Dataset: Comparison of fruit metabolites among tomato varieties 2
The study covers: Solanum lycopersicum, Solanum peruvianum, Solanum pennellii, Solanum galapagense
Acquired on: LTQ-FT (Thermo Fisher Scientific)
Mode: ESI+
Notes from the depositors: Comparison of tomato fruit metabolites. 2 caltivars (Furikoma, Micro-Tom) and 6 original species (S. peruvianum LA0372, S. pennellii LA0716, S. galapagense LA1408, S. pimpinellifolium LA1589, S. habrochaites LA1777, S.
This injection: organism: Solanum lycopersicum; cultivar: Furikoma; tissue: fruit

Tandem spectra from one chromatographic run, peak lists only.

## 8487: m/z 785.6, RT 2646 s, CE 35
502.3 [1.00]; 503.4 [0.30]; 553.6 [0.23]; 505.3 [0.21]; 643.8 [0.19]
504.5 [0.15]; 522.3 [0.11]; 658.7 [0.11]; 478.3 [0.10]; 319.4 [0.07]
240.2 [0.07]; 657.1 [0.06]; 427.2 [0.05]; 602.9 [0.05]; 644.8 [0.04]
736.9 [0.04]; 523.4 [0.04]

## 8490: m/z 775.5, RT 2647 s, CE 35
613.5 [1.00]; 757.5 [0.49]; 634.4 [0.37]; 739.5 [0.28]; 701.7 [0.25]
616.3 [0.19]; 647.0 [0.18]; 487.3 [0.15]; 635.4 [0.13]; 503.4 [0.12]
423.5 [0.10]; 349.3 [0.10]; 611.3 [0.09]; 748.3 [0.09]; 704.0 [0.09]
456.1 [0.09]; 595.6 [0.09]; 602.4 [0.08]; 603.4 [0.08]; 633.6 [0.08]
639.4 [0.08]; 721.2 [0.08]; 640.6 [0.08]; 527.1 [0.07]; 237.2 [0.07]
333.5 [0.07]; 391.4 [0.06]; 497.4 [0.06]; 455.3 [0.06]; 581.4 [0.06]
489.2 [0.05]; 624.6 [0.05]; 655.7 [0.05]; 291.0 [0.05]; 645.4 [0.05]
661.4 [0.05]

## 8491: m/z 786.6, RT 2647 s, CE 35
502.4 [1.00]; 478.4 [0.34]; 503.4 [0.29]; 506.5 [0.29]; 657.9 [0.28]
554.4 [0.27]; 521.4 [0.24]; 645.5 [0.22]; 505.5 [0.19]; 754.6 [0.11]
498.1 [0.10]; 603.3 [0.10]; 494.4 [0.09]; 499.0 [0.09]; 644.7 [0.09]
524.5 [0.08]; 737.4 [0.05]; 520.3 [0.05]; 504.3 [0.05]; 624.3 [0.05]
479.5 [0.05]; 768.5 [0.05]; 576.3 [0.05]; 758.5 [0.04]; 646.3 [0.04]

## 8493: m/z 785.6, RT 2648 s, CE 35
502.2 [1.00]; 478.5 [0.93]; 505.3 [0.38]; 522.2 [0.34]; 388.5 [0.34]
769.7 [0.33]; 658.0 [0.33]; 504.4 [0.32]; 520.4 [0.30]; 503.0 [0.30]
576.6 [0.26]; 644.5 [0.26]; 680.3 [0.25]; 658.6 [0.21]; 643.0 [0.21]
575.5 [0.19]; 613.6 [0.19]; 607.3 [0.19]; 758.6 [0.18]; 531.5 [0.15]
518.3 [0.15]; 616.4 [0.13]; 521.4 [0.13]; 350.4 [0.11]; 375.5 [0.09]
602.1 [0.09]; 650.3 [0.08]; 505.9 [0.07]; 385.2 [0.07]; 767.8 [0.07]
419.2 [0.07]; 767.0 [0.07]; 600.4 [0.06]; 500.4 [0.05]

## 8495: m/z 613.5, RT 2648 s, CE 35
595.5 [1.00]; 521.5 [0.41]; 539.4 [0.26]; 448.2 [0.24]; 503.4 [0.19]
335.3 [0.12]; 489.4 [0.12]; 543.5 [0.10]; 557.5 [0.09]; 577.4 [0.09]
529.4 [0.08]; 517.4 [0.08]; 337.3 [0.08]; 559.6 [0.07]; 355.4 [0.06]
475.2 [0.06]; 501.5 [0.05]; 369.3 [0.05]; 531.5 [0.05]; 255.2 [0.05]
383.4 [0.05]; 515.4 [0.04]; 317.3 [0.04]; 241.2 [0.04]; 333.3 [0.04]

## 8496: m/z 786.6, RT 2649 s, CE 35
502.4 [1.00]; 503.5 [0.83]; 645.4 [0.68]; 553.8 [0.59]; 504.4 [0.32]
506.5 [0.30]; 768.4 [0.25]; 521.6 [0.23]; 646.4 [0.20]; 478.3 [0.19]
575.5 [0.18]; 494.0 [0.17]; 524.5 [0.17]; 505.6 [0.17]; 601.7 [0.16]
547.5 [0.14]; 658.1 [0.12]; 520.4 [0.10]; 743.2 [0.10]; 764.5 [0.10]
622.8 [0.09]; 754.4 [0.08]; 455.2 [0.07]; 603.3 [0.07]; 431.2 [0.07]
479.5 [0.07]; 574.3 [0.06]; 758.1 [0.05]; 374.2 [0.05]; 396.5 [0.05]
576.2 [0.05]; 239.2 [0.04]

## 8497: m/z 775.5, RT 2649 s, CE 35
613.4 [1.00]; 634.3 [0.53]; 757.5 [0.47]; 701.8 [0.19]; 633.5 [0.17]
532.3 [0.15]; 492.7 [0.14]; 469.6 [0.13]; 645.5 [0.13]; 759.4 [0.11]
721.7 [0.11]; 595.6 [0.10]; 505.1 [0.10]; 502.4 [0.10]; 693.5 [0.10]
503.4 [0.10]; 739.5 [0.09]; 616.6 [0.09]; 235.3 [0.09]; 669.7 [0.09]
744.1 [0.09]; 734.5 [0.08]; 758.6 [0.08]; 703.4 [0.07]; 677.1 [0.06]
687.6 [0.06]; 489.4 [0.06]; 683.1 [0.06]; 691.2 [0.05]; 538.2 [0.05]
317.1 [0.05]; 443.3 [0.05]; 715.6 [0.05]; 717.4 [0.04]

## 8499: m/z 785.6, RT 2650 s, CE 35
553.6 [1.00]; 502.3 [0.96]; 503.8 [0.59]; 505.4 [0.39]; 657.2 [0.34]
504.6 [0.22]; 768.6 [0.22]; 767.4 [0.20]; 521.1 [0.20]; 644.5 [0.20]
601.4 [0.18]; 523.2 [0.16]; 388.4 [0.15]; 492.6 [0.13]; 524.5 [0.10]
643.5 [0.09]; 650.0 [0.08]; 478.6 [0.08]; 647.9 [0.08]; 522.2 [0.07]
672.3 [0.05]; 729.0 [0.05]; 754.4 [0.05]; 462.3 [0.05]; 602.4 [0.04]

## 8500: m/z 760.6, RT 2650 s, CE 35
575.5 [1.00]; 503.9 [0.18]; 479.5 [0.06]; 619.7 [0.06]; 498.4 [0.06]
576.5 [0.06]; 480.5 [0.06]; 742.5 [0.06]; 577.5 [0.05]; 504.6 [0.05]
497.3 [0.05]; 547.1 [0.05]; 609.4 [0.04]

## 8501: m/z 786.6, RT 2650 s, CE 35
502.3 [1.00]; 645.5 [0.74]; 503.4 [0.59]; 478.3 [0.53]; 658.2 [0.44]
524.3 [0.36]; 601.6 [0.33]; 554.6 [0.28]; 708.1 [0.25]; 521.5 [0.24]
577.6 [0.21]; 522.5 [0.17]; 506.3 [0.16]; 488.2 [0.15]; 530.2 [0.15]
548.0 [0.14]; 573.8 [0.14]; 656.2 [0.14]; 519.7 [0.13]; 576.4 [0.12]
492.5 [0.12]; 504.3 [0.12]; 533.3 [0.11]; 601.0 [0.11]; 479.5 [0.11]
476.3 [0.11]; 505.4 [0.09]; 421.0 [0.09]; 419.3 [0.08]; 612.9 [0.07]
688.1 [0.07]; 733.3 [0.06]; 740.7 [0.06]; 523.4 [0.06]; 613.8 [0.06]
394.2 [0.06]

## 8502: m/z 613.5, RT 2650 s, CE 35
595.4 [1.00]; 521.6 [0.34]; 448.4 [0.29]; 539.4 [0.25]; 503.4 [0.23]
335.4 [0.10]; 489.2 [0.10]; 337.3 [0.09]; 577.5 [0.08]; 557.4 [0.08]
447.6 [0.07]; 517.4 [0.07]; 355.3 [0.07]; 241.3 [0.06]; 529.3 [0.06]
369.4 [0.05]; 449.2 [0.05]; 333.2 [0.05]; 379.3 [0.04]; 259.3 [0.04]
461.4 [0.04]; 571.5 [0.04]; 383.4 [0.04]; 559.5 [0.04]; 313.3 [0.04]
515.5 [0.04]; 341.3 [0.04]

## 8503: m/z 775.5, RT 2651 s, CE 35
757.5 [1.00]; 613.5 [0.54]; 634.2 [0.43]; 739.6 [0.28]; 629.7 [0.21]
616.8 [0.15]; 596.7 [0.14]; 634.9 [0.11]; 759.0 [0.11]; 663.5 [0.10]
503.3 [0.08]; 651.4 [0.08]; 532.5 [0.07]; 311.3 [0.07]; 465.2 [0.07]
379.8 [0.07]; 627.5 [0.06]; 349.1 [0.06]; 595.6 [0.05]; 675.6 [0.05]
468.6 [0.05]; 497.5 [0.04]; 405.4 [0.04]; 639.3 [0.04]

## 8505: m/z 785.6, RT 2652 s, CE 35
502.3 [1.00]; 504.8 [0.67]; 522.3 [0.52]; 523.2 [0.34]; 505.5 [0.32]
503.6 [0.32]; 319.2 [0.27]; 644.4 [0.26]; 657.4 [0.24]; 520.3 [0.20]
575.6 [0.20]; 388.2 [0.19]; 553.3 [0.18]; 416.2 [0.17]; 472.0 [0.16]
521.2 [0.16]; 767.6 [0.16]; 479.5 [0.15]; 596.9 [0.13]; 548.8 [0.12]
463.6 [0.11]; 419.4 [0.11]; 643.6 [0.10]; 602.6 [0.10]; 478.7 [0.09]
444.6 [0.07]; 601.8 [0.06]; 687.5 [0.06]; 705.8 [0.06]; 739.6 [0.06]
597.7 [0.05]; 392.1 [0.05]; 574.7 [0.04]; 457.1 [0.04]; 758.8 [0.04]

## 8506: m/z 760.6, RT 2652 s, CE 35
575.4 [1.00]; 498.5 [0.83]; 479.3 [0.65]; 503.5 [0.56]; 496.4 [0.40]
738.3 [0.29]; 480.4 [0.21]; 497.5 [0.20]; 640.9 [0.20]; 631.8 [0.17]
547.4 [0.14]; 493.3 [0.14]; 464.8 [0.14]; 331.4 [0.13]; 319.4 [0.12]
486.4 [0.11]; 377.4 [0.10]; 700.4 [0.10]; 610.5 [0.10]; 502.2 [0.10]
293.3 [0.10]; 642.4 [0.08]; 619.7 [0.08]; 742.3 [0.07]; 309.3 [0.07]
560.7 [0.06]; 504.4 [0.06]; 534.9 [0.05]

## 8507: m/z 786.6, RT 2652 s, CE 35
478.5 [1.00]; 502.3 [0.94]; 503.3 [0.72]; 645.4 [0.67]; 601.4 [0.61]
678.8 [0.41]; 657.6 [0.40]; 603.4 [0.39]; 553.5 [0.37]; 613.2 [0.36]
524.4 [0.35]; 521.8 [0.30]; 554.2 [0.26]; 686.2 [0.16]; 740.6 [0.15]
768.5 [0.15]; 608.3 [0.14]; 506.4 [0.13]; 729.2 [0.11]; 743.4 [0.11]
754.5 [0.11]; 313.6 [0.10]; 679.8 [0.10]; 575.5 [0.10]; 505.4 [0.10]
709.4 [0.10]; 760.6 [0.10]; 409.3 [0.09]; 501.3 [0.08]; 445.1 [0.08]
520.5 [0.08]; 509.2 [0.07]; 599.5 [0.05]; 523.1 [0.05]; 518.5 [0.05]
479.2 [0.04]

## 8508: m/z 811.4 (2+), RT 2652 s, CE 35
736.8 [1.00]; 680.2 [0.56]; 737.5 [0.41]; 788.6 [0.27]; 681.0 [0.22]
1165.5 [0.20]; 722.7 [0.19]; 793.6 [0.14]; 666.1 [0.13]; 1164.5 [0.09]
728.1 [0.07]; 1222.5 [0.07]; 1066.6 [0.07]; 1065.6 [0.05]; 1166.6 [0.05]
1223.6 [0.05]; 1221.5 [0.04]; 667.1 [0.04]; 802.2 [0.04]

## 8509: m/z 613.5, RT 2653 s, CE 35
595.5 [1.00]; 521.4 [0.43]; 448.3 [0.40]; 539.5 [0.32]; 503.3 [0.14]
337.3 [0.13]; 335.4 [0.12]; 543.4 [0.10]; 577.4 [0.10]; 489.4 [0.09]
333.3 [0.09]; 447.6 [0.08]; 355.4 [0.06]; 557.4 [0.06]; 529.5 [0.06]
515.4 [0.06]; 517.4 [0.05]; 241.2 [0.05]; 475.4 [0.05]; 463.4 [0.05]
341.3 [0.05]; 505.5 [0.05]; 397.3 [0.05]; 559.5 [0.05]; 327.3 [0.05]
311.3 [0.05]; 531.4 [0.04]; 465.4 [0.04]; 213.3 [0.04]; 461.3 [0.04]
255.3 [0.04]; 437.3 [0.04]; 383.5 [0.04]; 525.5 [0.04]

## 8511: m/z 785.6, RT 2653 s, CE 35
502.3 [1.00]; 657.5 [0.40]; 503.4 [0.35]; 504.4 [0.33]; 522.4 [0.29]
644.6 [0.24]; 601.5 [0.22]; 478.4 [0.20]; 492.4 [0.18]; 505.6 [0.17]
523.3 [0.16]; 520.4 [0.12]; 663.1 [0.11]; 319.3 [0.11]; 602.3 [0.10]
643.7 [0.09]; 507.3 [0.09]; 589.4 [0.08]; 649.5 [0.07]; 739.1 [0.07]
553.7 [0.07]; 729.5 [0.06]; 451.4 [0.06]; 437.1 [0.05]; 575.6 [0.05]
711.3 [0.05]; 449.1 [0.04]

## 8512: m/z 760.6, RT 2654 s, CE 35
575.5 [1.00]; 619.4 [0.64]; 503.4 [0.52]; 742.6 [0.47]; 480.6 [0.35]
504.4 [0.32]; 497.4 [0.31]; 319.2 [0.25]; 576.2 [0.20]; 661.3 [0.16]
349.2 [0.14]; 698.9 [0.11]; 369.6 [0.11]; 353.1 [0.09]; 285.3 [0.08]
498.5 [0.08]; 662.5 [0.07]; 332.2 [0.07]; 716.2 [0.06]; 350.1 [0.06]
465.6 [0.06]; 496.4 [0.06]

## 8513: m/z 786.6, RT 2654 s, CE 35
502.4 [1.00]; 645.5 [0.70]; 503.4 [0.62]; 478.4 [0.39]; 601.5 [0.39]
553.9 [0.32]; 506.4 [0.31]; 658.0 [0.28]; 520.2 [0.18]; 658.6 [0.14]
505.3 [0.12]; 504.4 [0.12]; 753.7 [0.12]; 575.6 [0.11]; 606.5 [0.11]
524.3 [0.11]; 754.4 [0.09]; 299.2 [0.08]; 613.4 [0.08]; 522.1 [0.07]
443.5 [0.06]; 476.0 [0.06]; 521.2 [0.06]; 624.2 [0.06]; 362.9 [0.05]
227.1 [0.05]; 716.3 [0.05]; 603.4 [0.05]; 320.3 [0.05]; 600.5 [0.05]
664.5 [0.04]; 659.6 [0.04]; 523.2 [0.04]; 643.6 [0.04]

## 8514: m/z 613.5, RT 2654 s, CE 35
595.4 [1.00]; 448.2 [0.44]; 521.5 [0.44]; 539.4 [0.27]; 503.4 [0.20]
337.2 [0.10]; 335.2 [0.09]; 489.5 [0.08]; 557.5 [0.08]; 333.1 [0.07]
517.4 [0.06]; 529.4 [0.06]; 543.5 [0.06]; 577.6 [0.06]; 369.5 [0.06]
355.5 [0.06]; 447.4 [0.05]; 501.5 [0.05]; 475.3 [0.05]; 299.2 [0.04]
515.4 [0.04]; 397.3 [0.04]

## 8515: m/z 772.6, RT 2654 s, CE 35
631.4 [1.00]; 754.4 [0.48]; 502.2 [0.47]; 548.3 [0.21]; 575.3 [0.18]
504.6 [0.16]; 510.4 [0.15]; 503.6 [0.14]; 393.4 [0.13]; 492.6 [0.12]
654.2 [0.11]; 535.1 [0.11]; 553.5 [0.11]; 624.5 [0.10]; 749.3 [0.10]
685.3 [0.09]; 679.6 [0.09]; 602.5 [0.08]; 530.1 [0.08]; 449.2 [0.08]
563.4 [0.07]; 379.0 [0.06]; 400.3 [0.06]; 603.4 [0.06]; 498.2 [0.05]
573.2 [0.04]; 756.0 [0.04]

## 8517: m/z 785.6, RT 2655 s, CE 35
502.5 [1.00]; 503.2 [0.30]; 657.2 [0.21]; 478.5 [0.21]; 644.2 [0.20]
523.3 [0.20]; 505.5 [0.19]; 687.3 [0.18]; 504.7 [0.18]; 553.4 [0.15]
521.8 [0.15]; 319.4 [0.12]; 476.8 [0.11]; 602.6 [0.11]; 387.1 [0.10]
645.7 [0.06]; 740.0 [0.05]; 500.6 [0.05]; 609.1 [0.05]; 643.1 [0.05]
506.2 [0.04]

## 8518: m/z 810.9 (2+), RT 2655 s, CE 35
736.6 [1.00]; 680.1 [0.51]; 1164.5 [0.18]; 666.0 [0.14]; 737.4 [0.12]
788.5 [0.10]; 787.8 [0.10]; 1165.5 [0.09]; 793.2 [0.08]; 722.4 [0.07]
1065.4 [0.07]; 1221.6 [0.06]; 723.0 [0.06]; 727.7 [0.05]; 994.4 [0.04]
680.9 [0.04]

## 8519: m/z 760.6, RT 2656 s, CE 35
575.5 [1.00]; 503.5 [0.42]; 619.5 [0.41]; 479.4 [0.40]; 577.5 [0.39]
498.3 [0.31]; 480.4 [0.31]; 504.4 [0.27]; 502.3 [0.26]; 283.2 [0.16]
456.2 [0.15]; 428.9 [0.14]; 662.3 [0.12]; 319.3 [0.11]; 646.6 [0.10]
464.3 [0.10]; 743.0 [0.08]; 659.3 [0.06]; 522.6 [0.05]

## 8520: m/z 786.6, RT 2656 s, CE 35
502.5 [1.00]; 601.4 [0.66]; 645.6 [0.32]; 553.8 [0.31]; 478.3 [0.30]
503.5 [0.29]; 658.2 [0.28]; 754.3 [0.25]; 657.4 [0.17]; 665.4 [0.13]
504.4 [0.13]; 524.3 [0.11]; 505.7 [0.09]; 313.5 [0.09]; 576.8 [0.08]
521.3 [0.08]; 613.2 [0.08]; 501.9 [0.07]; 479.4 [0.07]; 523.4 [0.07]
376.3 [0.07]; 444.2 [0.06]; 506.4 [0.06]; 703.8 [0.05]; 769.1 [0.05]

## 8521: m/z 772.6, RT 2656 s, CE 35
631.6 [1.00]; 502.4 [0.73]; 754.5 [0.44]; 674.5 [0.40]; 492.2 [0.34]
575.4 [0.33]; 548.0 [0.31]; 552.8 [0.23]; 510.3 [0.22]; 542.3 [0.22]
347.4 [0.12]; 506.8 [0.08]; 712.4 [0.08]; 589.4 [0.08]; 310.2 [0.08]
531.4 [0.08]; 503.4 [0.07]; 436.6 [0.07]; 652.5 [0.07]; 630.3 [0.07]
600.5 [0.06]; 760.8 [0.06]; 505.3 [0.05]; 264.3 [0.05]; 520.3 [0.05]
573.1 [0.05]; 633.1 [0.05]; 736.9 [0.04]; 496.3 [0.04]

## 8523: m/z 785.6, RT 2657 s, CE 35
502.4 [1.00]; 644.5 [0.37]; 553.5 [0.33]; 767.6 [0.33]; 656.8 [0.30]
504.4 [0.24]; 503.4 [0.19]; 520.3 [0.16]; 522.1 [0.15]; 657.7 [0.15]
505.3 [0.15]; 523.3 [0.12]; 521.3 [0.12]; 478.4 [0.12]; 601.4 [0.09]
664.3 [0.09]; 385.1 [0.09]; 575.7 [0.09]; 660.4 [0.08]; 687.9 [0.07]
772.3 [0.07]; 316.7 [0.06]; 763.7 [0.06]; 650.3 [0.06]; 602.3 [0.05]
388.4 [0.05]; 733.1 [0.04]

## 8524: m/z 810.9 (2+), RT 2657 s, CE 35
736.3 [1.00]; 737.0 [0.75]; 679.8 [0.51]; 680.4 [0.38]; 788.1 [0.29]
1164.5 [0.28]; 666.1 [0.19]; 1165.5 [0.15]; 722.3 [0.13]; 1221.5 [0.12]
723.1 [0.10]; 1065.4 [0.10]; 727.7 [0.09]; 1066.4 [0.08]; 793.4 [0.07]
994.4 [0.07]; 794.1 [0.06]; 1222.6 [0.06]; 788.9 [0.05]; 801.6 [0.04]

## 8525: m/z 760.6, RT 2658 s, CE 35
575.4 [1.00]; 498.5 [0.48]; 504.5 [0.29]; 479.7 [0.19]; 619.6 [0.16]
502.3 [0.15]; 724.4 [0.15]; 554.2 [0.14]; 550.3 [0.13]; 418.2 [0.11]
524.4 [0.09]; 632.5 [0.07]; 484.2 [0.06]; 314.5 [0.06]; 372.2 [0.06]
576.2 [0.05]; 662.7 [0.05]; 602.7 [0.04]; 464.6 [0.04]; 480.3 [0.04]

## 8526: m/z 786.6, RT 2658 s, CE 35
502.3 [1.00]; 645.5 [0.52]; 503.3 [0.43]; 478.1 [0.31]; 601.4 [0.30]
613.4 [0.17]; 754.1 [0.17]; 524.2 [0.13]; 772.1 [0.12]; 658.2 [0.11]
554.4 [0.10]; 504.4 [0.09]; 407.0 [0.09]; 717.4 [0.09]; 494.6 [0.09]
406.3 [0.08]; 307.0 [0.07]; 751.7 [0.06]; 575.6 [0.06]; 479.5 [0.05]
558.0 [0.05]; 712.2 [0.05]; 506.6 [0.05]; 688.5 [0.05]; 546.6 [0.04]
519.9 [0.04]

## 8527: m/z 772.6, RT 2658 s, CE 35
502.5 [1.00]; 631.5 [0.87]; 492.4 [0.50]; 674.3 [0.31]; 510.5 [0.29]
574.9 [0.28]; 754.3 [0.28]; 589.5 [0.27]; 646.7 [0.20]; 730.4 [0.19]
610.2 [0.18]; 575.9 [0.14]; 601.9 [0.14]; 630.5 [0.10]; 478.5 [0.10]
683.4 [0.09]; 434.4 [0.08]; 331.0 [0.08]; 739.5 [0.07]; 660.7 [0.07]
576.6 [0.07]; 433.3 [0.07]; 376.2 [0.07]; 700.6 [0.06]; 727.3 [0.06]
644.0 [0.06]; 723.4 [0.05]; 573.3 [0.04]; 339.3 [0.04]

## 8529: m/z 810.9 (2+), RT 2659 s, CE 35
736.3 [1.00]; 737.0 [0.80]; 680.5 [0.49]; 679.8 [0.46]; 1164.5 [0.30]
788.1 [0.25]; 666.1 [0.22]; 1165.6 [0.18]; 722.3 [0.15]; 1065.4 [0.15]
1221.5 [0.11]; 723.1 [0.11]; 727.8 [0.09]; 792.9 [0.09]; 1222.5 [0.08]
793.8 [0.07]; 994.5 [0.07]; 789.0 [0.07]; 1066.5 [0.05]; 1166.6 [0.05]
308.2 [0.04]

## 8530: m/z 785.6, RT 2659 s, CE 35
502.4 [1.00]; 478.5 [0.73]; 644.4 [0.51]; 503.5 [0.41]; 553.7 [0.40]
657.5 [0.29]; 648.3 [0.20]; 522.1 [0.19]; 505.2 [0.17]; 504.5 [0.15]
523.4 [0.14]; 623.3 [0.13]; 656.5 [0.12]; 521.2 [0.12]; 336.2 [0.11]
501.8 [0.11]; 739.7 [0.10]; 459.0 [0.09]; 768.1 [0.08]; 550.2 [0.08]
767.5 [0.08]; 500.2 [0.08]; 750.7 [0.07]; 763.7 [0.07]; 529.5 [0.06]
419.4 [0.06]; 597.2 [0.06]; 246.9 [0.06]; 687.7 [0.05]; 602.4 [0.05]
672.5 [0.05]; 575.7 [0.04]; 547.1 [0.04]; 645.2 [0.04]; 479.8 [0.04]
590.3 [0.04]

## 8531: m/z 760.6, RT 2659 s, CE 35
575.6 [1.00]; 449.3 [0.18]; 503.5 [0.15]; 498.4 [0.14]; 464.9 [0.12]
497.0 [0.10]; 577.6 [0.09]; 619.3 [0.08]; 497.6 [0.06]; 441.1 [0.06]
479.3 [0.05]; 504.3 [0.05]; 661.4 [0.05]; 662.7 [0.04]

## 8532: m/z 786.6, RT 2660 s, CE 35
645.4 [1.00]; 502.4 [0.79]; 754.3 [0.58]; 503.3 [0.51]; 553.7 [0.38]
601.6 [0.35]; 613.3 [0.24]; 506.5 [0.21]; 521.6 [0.20]; 530.2 [0.14]
523.3 [0.14]; 693.0 [0.13]; 522.4 [0.12]; 575.5 [0.12]; 478.8 [0.11]
524.4 [0.11]; 674.5 [0.11]; 404.4 [0.11]; 520.5 [0.10]; 504.6 [0.09]
673.6 [0.09]; 650.5 [0.08]; 554.5 [0.08]; 443.5 [0.07]; 534.4 [0.07]
643.5 [0.07]; 741.5 [0.07]; 340.3 [0.06]; 750.8 [0.06]; 709.2 [0.06]
314.5 [0.05]; 473.4 [0.05]; 724.6 [0.05]; 658.2 [0.05]; 313.1 [0.05]
602.2 [0.04]

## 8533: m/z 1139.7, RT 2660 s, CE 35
1081.5 [1.00]; 1121.6 [0.38]; 1010.5 [0.04]

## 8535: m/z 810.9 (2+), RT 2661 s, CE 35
736.3 [1.00]; 737.0 [0.90]; 679.8 [0.49]; 680.5 [0.44]; 1164.6 [0.32]
788.1 [0.31]; 722.7 [0.25]; 666.0 [0.24]; 1165.6 [0.18]; 1221.5 [0.14]
1065.4 [0.10]; 793.1 [0.10]; 793.8 [0.08]; 1066.4 [0.07]; 728.1 [0.07]
788.9 [0.06]; 1222.5 [0.06]; 994.5 [0.06]; 308.3 [0.05]; 538.2 [0.05]
995.5 [0.04]; 1166.7 [0.04]

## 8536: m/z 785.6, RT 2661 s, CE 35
502.4 [1.00]; 553.7 [0.51]; 520.3 [0.24]; 503.7 [0.23]; 504.4 [0.22]
478.4 [0.18]; 656.8 [0.15]; 644.4 [0.14]; 490.2 [0.12]; 319.2 [0.11]
522.3 [0.10]; 287.3 [0.09]; 521.4 [0.09]; 295.5 [0.07]; 575.7 [0.06]
410.2 [0.06]; 479.8 [0.06]; 491.6 [0.06]; 736.2 [0.05]; 490.9 [0.05]
320.3 [0.05]; 762.3 [0.05]; 600.6 [0.05]; 456.5 [0.05]; 590.7 [0.05]
446.5 [0.05]; 687.7 [0.04]; 492.4 [0.04]; 753.5 [0.04]

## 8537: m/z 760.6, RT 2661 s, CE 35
575.4 [1.00]; 619.4 [0.19]; 503.2 [0.16]; 577.4 [0.16]; 498.5 [0.16]
661.0 [0.14]; 479.5 [0.13]; 282.2 [0.12]; 729.4 [0.12]; 497.3 [0.09]
504.4 [0.06]; 743.0 [0.05]; 420.5 [0.05]; 547.1 [0.05]
